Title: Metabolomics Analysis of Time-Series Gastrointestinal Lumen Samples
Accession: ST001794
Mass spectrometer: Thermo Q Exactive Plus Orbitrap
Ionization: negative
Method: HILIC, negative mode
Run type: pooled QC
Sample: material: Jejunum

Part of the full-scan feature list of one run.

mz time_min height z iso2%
61.9867 4.52 3.3e5 - -
257.7325 4.52 1.8e5 - -
285.7064 4.52 1.2e5 - -
158.8433 4.53 2.6e5 - -
368.9633 4.53 1.6e5 1 -
366.9655 4.53 1.5e5 - -
250.7377 4.53 1.0e5 - -
384.9762 4.53 9.3e4 - -
78.9041 4.53 8.8e4 - -
129.0176 4.54 2.0e5 - -
265.8512 4.54 1.6e5 1 106
331.6537 4.54 1.7e5 - -
386.9739 4.54 9.2e4 - -
158.8434 4.55 4.9e5 - -
218.8947 4.55 1.1e5 - -
162.8393 4.56 5.0e5 - -
180.8254 4.56 4.1e5 - -
126.9206 4.56 1.4e5 - -
243.7642 4.56 1.3e5 - -
124.9227 4.56 1.2e5 - -
179.8659 4.56 1.0e5 - -
175.8700 4.56 1.0e5 - -
391.6649 4.56 9.9e4 - -
205.8994 4.57 6.1e5 1 48
99.0071 4.57 5.4e5 - -
178.8425 4.57 5.4e5 - -
112.9853 4.57 2.9e5 - -
177.8680 4.57 2.2e5 - -
298.6839 4.57 1.3e5 - -
389.6670 4.57 1.1e5 - -
455.8673 4.57 1.0e5 - -
142.9969 4.57 6.4e5 - -
129.0176 4.57 6.3e5 - -
180.8405 4.57 5.3e5 - -
184.8213 4.57 4.2e5 - -
305.6779 4.57 3.2e5 - -
203.9014 4.57 3.1e5 - -
296.6853 4.57 2.5e5 - -
294.6872 4.57 2.2e5 1 -
226.7596 4.57 2.1e5 - -
